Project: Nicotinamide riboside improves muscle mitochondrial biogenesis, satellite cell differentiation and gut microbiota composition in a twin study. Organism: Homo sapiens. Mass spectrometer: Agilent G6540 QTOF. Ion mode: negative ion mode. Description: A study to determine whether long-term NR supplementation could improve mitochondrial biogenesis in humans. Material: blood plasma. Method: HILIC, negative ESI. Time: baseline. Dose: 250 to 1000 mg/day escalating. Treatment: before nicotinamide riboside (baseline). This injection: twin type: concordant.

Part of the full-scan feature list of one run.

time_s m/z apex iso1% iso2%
734 474.999 1.2e3 - -
734 923.012 1.2e3 - -
734 292.991 1.2e3 - -
734 739.009 9.1e2 - -
734 192.990 9.1e2 - -
735 644.999 1.2e3 - -
735 334.994 1.2e3 - -
735 344.991 1.1e3 - -
735 521.001 1.0e3 - -
735 849.003 9.1e2 - -
735 801.007 9.1e2 - -
735 742.997 8.8e2 - -
735 995.002 8.3e2 - -
735 845.006 8.0e2 - -
735 763.004 1.0e3 - -
735 711.008 9.8e2 - -
735 935.007 8.3e2 - -
735 925.002 7.9e2 - -
736 302.989 9.4e2 - -
736 373.009 8.5e2 - -
736 362.995 1.2e3 - -
736 755.005 1.0e3 - -
736 481.000 9.8e2 - -
736 977.002 8.5e2 - -
737 539.003 1.1e3 - -
737 575.001 9.8e2 - -
738 372.990 1.2e3 - -
738 721.000 1.0e3 - -
738 879.006 9.4e2 - -
738 563.001 1.2e3 - -
738 689.002 1.1e3 - -
738 861.000 8.9e2 - -
738 626.994 8.8e2 - -
738 291.007 8.2e2 - -
739 667.000 1.2e3 - -
739 386.992 1.1e3 - -
739 274.989 9.0e2 - -
739 272.997 8.1e2 - -
739 310.994 9.3e2 - -
739 334.987 8.7e2 - -
739 927.001 8.6e2 - -
740 536.998 1.2e3 - -
740 428.996 1.0e3 - -
740 446.995 9.9e2 - -
740 931.008 8.1e2 - -
741 398.995 1.1e3 - -
741 370.994 1.1e3 - -
741 282.998 1.0e3 - -
741 366.995 9.1e2 - -
741 654.991 1.1e3 - -
741 212.994 9.1e2 - -
742 550.999 1.2e3 - -
742 721.005 1.1e3 - -
742 649.006 9.9e2 - -
742 791.002 8.6e2 - -
742 206.990 8.5e2 - -
742 352.993 1.0e3 - -
743 414.999 1.2e3 - -
743 388.991 1.1e3 - -
743 913.011 8.5e2 - -
743 814.998 7.9e2 - -
744 450.996 1.2e3 - -
744 624.992 1.1e3 - -
744 661.005 1.1e3 - -
744 348.999 1.0e3 - -
744 619.009 9.9e2 - -
744 887.007 9.3e2 - -
744 676.993 8.6e2 - -
744 274.994 1.3e3 - -
744 499.000 1.1e3 - -
744 286.984 1.0e3 - -
744 943.010 7.9e2 - -
745 925.002 8.4e2 - -
746 807.010 9.2e2 - -
746 709.012 9.1e2 - -
746 899.003 8.0e2 - -
746 510.999 1.2e3 - -
746 995.008 8.7e2 - -
748 537.004 1.0e3 - -
